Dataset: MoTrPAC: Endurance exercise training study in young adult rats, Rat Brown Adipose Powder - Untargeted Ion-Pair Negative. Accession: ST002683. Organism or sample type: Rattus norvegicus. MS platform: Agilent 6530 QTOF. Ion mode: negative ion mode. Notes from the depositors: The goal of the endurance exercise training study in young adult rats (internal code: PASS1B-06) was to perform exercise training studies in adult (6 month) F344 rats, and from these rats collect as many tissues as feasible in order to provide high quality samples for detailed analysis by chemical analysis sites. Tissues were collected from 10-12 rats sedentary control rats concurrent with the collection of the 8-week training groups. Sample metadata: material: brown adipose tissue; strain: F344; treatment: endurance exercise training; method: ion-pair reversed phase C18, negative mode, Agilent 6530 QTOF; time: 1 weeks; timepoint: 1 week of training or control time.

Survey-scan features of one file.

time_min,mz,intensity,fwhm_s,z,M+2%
5.64,485.031,3.6e3,4,-,-
5.64,370.955,2.8e3,15,-,-
5.64,146.046,2.4e3,9,-,-
5.65,303.953,9.0e3,11,-,-
5.65,288.951,5.7e3,6,-,-
5.65,444.939,3.1e3,13,-,-
5.65,202.930,3.0e3,11,-,-
5.65,273.943,3.0e3,8,-,-
5.65,290.946,2.8e3,11,-,-
5.65,239.035,2.3e3,5,-,-
5.65,561.920,2.3e3,13,-,-
5.67,363.974,9.8e3,11,1,-
5.67,399.939,7.9e3,8,1,-
5.67,342.925,6.4e3,6,-,-
5.67,424.928,5.4e3,6,-,-
5.67,521.961,3.2e3,12,-,-
5.67,598.943,3.2e3,4,-,-
5.67,404.941,2.6e3,8,-,-
5.67,615.895,2.5e3,10,-,-
5.67,344.922,2.4e3,6,-,-
5.67,506.930,2.2e3,12,1,-
5.69,595.937,1.2e4,6,1,19
5.69,132.924,9.0e3,13,-,-
5.69,175.025,6.7e3,7,-,-
5.69,365.036,5.9e3,6,-,-
5.69,384.974,5.6e3,7,-,-
5.69,317.969,4.7e3,11,-,-
5.69,57.035,4.7e3,7,-,-
5.69,251.018,4.0e3,6,-,-
5.69,677.940,3.7e3,6,1,-
5.69,324.095,3.5e3,5,-,-
5.69,304.959,3.2e3,8,-,-
5.69,255.011,2.9e3,10,-,-
5.69,433.961,2.9e3,8,-,-
5.69,286.950,2.9e3,10,-,-
5.69,124.989,2.7e3,5,-,-
5.69,426.925,2.7e3,8,-,-
5.69,526.998,2.6e3,8,-,-
5.69,517.963,2.4e3,7,-,-
5.69,368.952,2.3e3,9,-,-
5.69,427.963,2.3e3,23,-,-
5.69,565.006,2.2e3,6,-,-
5.70,369.008,8.4e3,7,-,-
5.70,145.015,5.9e3,8,-,-
5.70,481.945,5.6e3,10,1,-
5.70,308.988,5.4e3,7,-,-
5.70,111.009,5.1e3,8,-,-
5.70,115.921,4.9e3,18,-,-
5.70,499.953,4.9e3,7,1,-
5.70,181.012,4.3e3,9,-,-
5.70,445.978,4.3e3,10,1,-
5.70,593.948,3.8e3,8,1,-
5.70,330.999,3.7e3,10,-,-
5.70,191.020,3.6e3,7,-,-
5.70,189.005,3.3e3,7,-,-
5.70,85.030,3.2e3,8,-,-
5.70,575.937,3.0e3,11,-,-
5.70,580.970,2.9e3,5,-,-
5.70,466.977,2.8e3,9,-,-
5.70,447.967,2.4e3,6,-,-
5.70,431.963,2.2e3,7,-,-
5.72,496.026,1.0e4,7,1,49
5.72,380.031,8.4e3,5,1,-
5.72,689.017,5.3e3,5,1,-
5.72,100.934,4.7e3,13,-,-
5.72,593.033,3.9e3,6,-,-
5.72,270.978,3.7e3,9,-,-
5.72,352.981,3.6e3,11,-,-
5.72,525.044,3.6e3,6,-,-
5.72,451.008,3.4e3,8,-,-
5.72,413.002,3.0e3,11,-,-
5.72,516.008,2.7e3,5,-,-
5.72,115.004,2.3e3,6,-,-
5.74,475.010,4.8e3,7,-,-
5.74,521.047,4.5e3,6,-,-
5.74,589.106,4.2e3,4,-,-
5.74,575.021,3.7e3,5,-,-
5.74,124.008,3.4e3,10,-,-
5.74,312.095,3.1e3,6,-,-
5.74,669.015,3.0e3,6,-,-
5.74,668.102,3.0e3,4,-,-
5.74,479.952,2.4e3,4,-,-
5.74,107.037,2.3e3,4,-,-
5.75,382.031,1.1e4,7,-,-
5.75,302.066,5.8e3,6,-,-
5.75,384.026,4.9e3,7,-,-
5.75,399.029,4.9e3,7,-,-
5.75,117.930,3.6e3,19,-,-
5.75,464.033,3.2e3,8,-,-
5.75,397.033,3.1e3,6,-,-
5.75,434.988,2.7e3,6,-,-
5.75,510.972,2.2e3,10,-,-
5.77,130.945,8.4e3,77,-,-
5.79,471.106,3.1e3,7,-,-
5.79,381.012,2.5e3,7,-,-
5.79,531.126,2.4e3,4,-,-
5.80,263.994,4.1e3,10,-,-
5.80,373.990,2.5e3,3,-,-
5.82,251.975,3.9e3,9,-,-
5.82,118.926,3.3e3,9,-,-
5.82,429.950,2.4e3,7,-,-
5.84,211.960,2.2e3,7,-,-
5.85,234.977,7.2e3,9,-,-
5.85,365.920,4.7e3,9,-,-
5.85,392.966,2.5e3,9,-,-
5.87,119.036,4.1e3,7,-,-
5.87,321.964,3.5e3,6,-,-
5.87,103.921,2.4e3,6,-,-
5.89,102.977,8.1e3,8,-,-
5.89,441.049,2.4e3,5,-,-
5.89,391.969,2.2e3,5,-,-
5.90,308.100,1.1e4,6,1,-
5.90,228.945,3.7e3,7,-,-
5.90,591.179,3.7e3,3,-,-
5.90,500.127,3.5e3,4,-,-
5.92,447.960,1.1e4,3,-,-
5.92,209.032,1.1e4,8,-,-
5.92,344.970,1.0e4,3,-,-
5.92,483.982,7.4e3,4,1,-
5.92,401.058,5.9e3,6,-,-
5.92,185.014,5.7e3,4,-,-
5.92,437.071,5.3e3,4,-,-
5.92,419.069,3.4e3,5,-,-
5.92,365.003,2.9e3,6,-,-
5.92,378.110,2.9e3,5,-,-
5.94,787.840,1.1e4,3,-,-
5.94,343.022,1.0e4,4,-,-
5.94,316.036,9.9e3,5,1,-
5.94,87.010,8.4e3,9,-,-
5.94,759.725,6.7e3,4,-,-
5.94,406.076,5.4e3,3,-,-
5.94,57.037,4.9e3,5,-,-
5.94,560.958,4.5e3,3,-,-
5.94,857.700,3.9e3,5,-,-
5.94,288.998,3.7e3,6,-,-
5.94,383.048,3.2e3,9,-,-
5.94,772.875,3.1e3,3,-,-
5.94,314.020,2.8e3,7,-,-
5.94,302.056,2.8e3,5,-,-
5.94,296.010,2.8e3,5,-,-
5.94,163.026,2.6e3,7,-,-
5.94,692.679,2.4e3,4,-,-
5.94,171.008,2.3e3,5,-,-
5.95,888.631,1.0e4,4,-,-
5.95,680.045,7.6e3,5,1,-
5.95,790.655,6.8e3,4,-,-
5.95,737.743,5.6e3,4,-,-
5.95,544.798,5.0e3,6,-,-
5.95,396.002,3.7e3,4,-,-
5.95,414.859,2.7e3,5,-,-
5.95,722.989,2.3e3,5,-,-
5.97,618.162,7.0e3,5,1,-
5.97,586.855,6.7e3,4,-,-
5.97,716.138,5.8e3,5,-,-
5.97,101.026,4.8e3,6,-,-
5.97,285.024,3.6e3,4,-,-
5.97,642.774,3.0e3,6,-,-
5.97,608.838,2.9e3,4,-,-
5.97,196.952,2.6e3,5,-,-
5.97,242.036,2.5e3,4,-,-
5.99,428.849,8.6e3,10,-,-
5.99,446.821,5.9e3,6,-,-
5.99,510.860,5.7e3,6,-,-
5.99,590.096,4.0e3,5,-,-
5.99,448.817,3.2e3,6,-,-
5.99,836.096,3.2e3,4,-,-
5.99,688.071,3.2e3,5,-,-
5.99,322.827,3.1e3,4,-,-
5.99,934.073,2.6e3,4,-,-
6.00,842.737,9.6e3,6,-,-
6.00,728.796,7.4e3,4,-,-
6.00,762.732,6.3e3,5,-,-
6.00,198.919,4.2e3,9,-,-
6.00,860.709,3.9e3,5,-,-
6.00,320.827,3.2e3,4,-,-
6.00,800.002,2.8e3,10,-,-
6.00,826.772,2.6e3,4,-,-
6.02,388.065,5.0e3,6,1,-
6.02,611.144,4.5e3,18,-,-
6.02,848.753,4.3e3,5,-,-
6.02,962.696,3.4e3,6,-,-
6.02,664.756,3.2e3,6,-,-
6.02,290.089,3.0e3,5,-,-
6.02,956.678,2.8e3,6,-,-
6.02,764.729,2.7e3,5,-,-
6.02,980.668,2.4e3,4,-,-
6.02,330.873,2.3e3,14,-,-
6.02,946.731,2.2e3,4,-,-
6.04,434.864,8.3e3,10,-,-
6.04,646.784,7.2e3,7,-,-
6.04,864.719,5.6e3,6,-,-
6.04,750.776,5.4e3,8,-,-
6.04,99.926,5.1e3,16,-,-
6.04,652.800,5.0e3,8,-,-
6.04,548.809,3.3e3,11,-,-
6.05,132.900,1.1e4,15,-,-
6.05,456.011,9.3e3,16,1,81
6.05,137.892,6.9e3,17,-,-
6.05,336.888,4.0e3,12,-,-
6.05,766.743,3.2e3,8,-,-
6.05,138.891,2.5e3,15,-,-
6.10,402.947,2.8e3,13,-,-
6.15,72.944,7.4e3,17,-,-
6.17,436.944,4.2e3,9,1,65
6.17,356.098,2.5e3,5,-,-
6.19,70.947,9.9e3,16,-,-
6.19,399.949,9.9e3,13,1,78
6.19,153.869,4.2e3,15,-,-
6.19,155.866,3.1e3,14,-,-
6.22,476.958,6.3e3,5,-,-
6.22,596.918,2.6e3,4,-,-
6.22,492.922,2.6e3,6,-,-
6.22,574.933,2.5e3,4,-,-
6.24,758.970,5.3e3,8,1,-
6.24,736.987,4.7e3,8,-,-
6.24,1018.999,3.8e3,8,1,-
6.24,774.936,2.5e3,8,-,-
6.24,856.949,2.5e3,6,-,-
6.24,872.913,2.4e3,4,-,-
6.25,1175.034,4.9e3,7,1,17
6.27,1039.112,8.3e3,5,1,16
6.27,592.976,4.7e3,5,-,-
6.29,78.960,9.2e3,5,-,-
6.29,1077.060,7.5e3,6,1,16
6.29,199.002,7.4e3,5,-,-
6.29,915.006,7.2e3,6,1,10
6.29,525.073,5.7e3,5,-,-
6.29,1181.053,5.4e3,7,-,-
6.29,598.992,3.8e3,7,-,-
6.29,138.981,3.1e3,5,-,-
6.29,1191.108,2.5e3,4,-,-
6.29,839.017,2.2e3,9,-,-
6.30,921.022,1.0e4,7,1,12
6.30,378.981,8.4e3,10,-,-
6.30,316.981,8.2e3,7,1,30
6.30,341.026,7.5e3,4,-,-
6.30,899.040,6.9e3,7,-,-
6.30,654.977,6.0e3,8,1,-
6.30,660.993,6.0e3,8,1,-
6.30,217.003,5.9e3,4,-,-
6.30,281.005,5.4e3,5,-,-
6.30,557.003,5.0e3,5,-,-
6.30,1197.017,4.2e3,7,1,-
6.30,1099.042,4.1e3,5,1,-
6.30,936.989,3.8e3,7,1,-
6.30,752.954,3.4e3,8,-,-
6.30,1012.982,3.2e3,7,1,-
6.30,160.963,3.1e3,4,-,-
6.30,359.950,3.1e3,14,-,-
6.30,236.949,3.0e3,4,-,-
6.30,1034.965,2.9e3,8,1,-
6.30,943.003,2.7e3,7,-,-
6.30,839.009,2.6e3,7,-,-
6.30,1105.057,2.5e3,5,1,-
6.32,59.015,2.3e3,8,-,-
6.34,247.014,3.3e3,4,-,-
6.35,647.030,2.8e3,9,-,-
6.37,477.033,4.3e3,12,-,-
6.42,370.224,2.3e3,8,-,-
6.44,128.036,5.9e3,8,-,-
6.44,313.052,5.8e3,7,1,-
6.44,240.049,2.3e3,6,-,-
6.45,419.049,9.1e3,6,1,-
6.45,346.990,4.7e3,6,-,-
6.45,406.318,3.9e3,9,-,-
6.45,325.009,3.3e3,9,-,-
6.45,425.069,2.7e3,6,-,-
6.45,437.022,2.5e3,6,-,-
6.47,277.024,8.7e3,6,1,-
6.47,483.050,6.4e3,9,1,-
6.47,359.027,6.4e3,10,-,-
6.47,389.038,5.9e3,6,-,-
6.47,426.994,4.6e3,5,-,-
6.47,499.016,2.8e3,4,-,-
6.47,336.963,2.6e3,8,-,-
6.47,501.051,2.3e3,6,-,-
6.49,247.014,7.4e3,9,-,-
6.49,314.981,4.5e3,6,-,-
6.50,234.976,9.1e3,19,-,-
6.50,329.017,6.5e3,9,-,-
6.50,171.028,5.0e3,10,-,-
6.50,434.939,2.9e3,12,-,-
6.50,264.903,2.8e3,11,-,-
6.50,399.065,2.7e3,5,-,-
6.50,320.997,2.7e3,6,-,-
6.52,111.020,8.4e3,6,-,-
6.52,368.972,4.3e3,5,-,-
6.52,411.020,4.1e3,8,-,-
6.52,146.984,3.2e3,12,-,-
6.52,312.969,2.7e3,11,-,-
6.52,528.995,2.7e3,5,-,-
6.52,208.983,2.7e3,8,-,-
6.54,229.012,7.6e3,6,-,-
6.54,306.952,3.7e3,9,-,-
6.54,286.969,3.2e3,8,-,-
6.54,498.983,2.6e3,9,-,-
6.54,418.967,2.4e3,7,-,-
6.54,463.012,2.4e3,6,-,-
6.54,328.939,2.3e3,10,-,-
6.55,388.956,5.5e3,8,-,-
6.55,204.965,5.0e3,11,-,-
6.55,398.981,4.4e3,14,-,-
6.55,236.948,3.1e3,14,-,-
6.55,311.015,2.9e3,8,-,-
6.55,302.987,2.2e3,8,-,-
6.57,549.062,1.2e4,9,1,-
6.57,422.996,4.7e3,5,-,-
6.57,282.957,4.0e3,11,-,-
6.57,511.025,3.3e3,9,-,-
6.57,469.006,3.3e3,12,-,-
6.57,1037.934,3.2e3,21,-,-
6.57,394.957,2.9e3,14,-,-
6.57,499.009,2.8e3,7,-,-
6.57,423.028,2.7e3,7,-,-
6.57,482.973,2.6e3,12,-,-
6.57,444.962,2.5e3,10,-,-
6.57,349.055,2.5e3,6,-,-
6.57,250.996,2.5e3,7,-,-
6.57,310.203,2.2e3,18,-,-
6.59,316.980,9.1e3,14,-,-
6.59,489.042,9.0e3,8,-,-
6.59,276.941,7.1e3,13,-,-
6.59,571.044,4.9e3,6,-,-
6.59,318.976,4.1e3,14,-,-
6.59,408.990,3.6e3,7,-,-
6.59,484.977,3.4e3,15,-,-
6.59,555.083,3.3e3,4,-,-
6.59,579.072,3.2e3,7,-,-
6.59,194.940,3.0e3,8,-,-
6.59,460.980,3.0e3,12,-,-
6.59,831.072,2.9e3,8,-,-
6.59,160.962,2.9e3,14,-,-
6.59,669.018,2.9e3,7,-,-
6.59,506.964,2.8e3,8,-,-
6.59,377.057,2.6e3,4,-,-
6.59,287.024,2.6e3,6,-,-
6.59,242.964,2.2e3,13,-,-
6.59,372.038,2.2e3,11,-,-
6.60,801.063,1.1e4,5,1,-
6.60,281.005,1.0e4,7,-,-
6.60,547.055,1.0e4,7,-,-
6.60,660.993,7.0e3,8,1,-
6.60,438.994,6.8e3,11,-,-
6.60,200.955,6.4e3,8,-,-
6.60,807.083,5.5e3,5,-,-
6.60,363.010,5.0e3,10,-,-
6.60,921.020,4.7e3,7,1,-
6.60,236.971,4.7e3,19,-,-
6.60,190.973,4.6e3,8,-,-
6.60,943.004,4.3e3,7,-,-
6.60,374.991,4.2e3,15,-,-
6.60,557.002,4.2e3,8,-,-
6.60,445.010,3.9e3,11,-,-
6.60,645.027,3.7e3,5,-,-
6.60,436.941,3.7e3,12,-,-
6.60,393.018,3.1e3,10,-,-
6.60,1083.074,3.1e3,4,-,-
6.60,400.970,3.1e3,12,-,-
6.60,99.926,3.0e3,15,-,-
6.60,490.995,3.0e3,14,-,-
6.60,520.994,2.8e3,5,-,-
6.60,412.950,2.8e3,7,-,-
6.60,936.989,2.6e3,6,-,-
6.60,266.959,2.6e3,15,-,-
6.60,1040.979,2.5e3,7,-,-
6.60,774.936,2.3e3,9,-,-
6.62,823.045,8.5e3,6,-,-
6.62,639.010,7.1e3,8,1,23
6.62,476.956,5.9e3,9,-,-
6.62,563.016,5.8e3,7,-,-
6.62,543.096,4.9e3,7,-,-
6.62,364.966,4.7e3,8,-,-
6.62,498.939,4.1e3,12,-,-
6.62,780.953,4.1e3,8,-,-
6.62,829.064,4.0e3,5,-,-
6.62,758.969,3.8e3,8,-,-
6.62,319.041,3.8e3,8,-,-
6.62,385.001,3.5e3,7,-,-
6.62,667.009,3.5e3,6,-,-
6.62,654.979,3.1e3,7,-,-
6.62,927.034,2.6e3,4,-,-
6.62,191.020,2.6e3,13,-,-
6.62,845.026,2.5e3,4,-,-
6.62,856.959,2.5e3,4,-,-
6.62,682.980,2.4e3,8,-,-
6.62,676.964,2.4e3,9,-,-
6.63,283.068,7.9e3,5,-,-
6.63,501.063,4.5e3,5,-,-
6.63,605.048,4.0e3,5,-,-
6.63,367.088,3.8e3,5,-,-
6.63,196.895,3.6e3,9,-,-
6.63,767.106,3.5e3,5,-,-
6.63,583.061,3.5e3,5,-,-
6.63,225.066,3.4e3,6,-,-
6.63,409.168,3.2e3,4,-,-
6.63,391.082,2.8e3,4,-,-
6.63,445.068,2.5e3,4,-,-
6.63,764.981,2.5e3,6,-,-
6.63,263.036,2.4e3,6,-,-
6.65,509.085,1.1e4,6,-,-
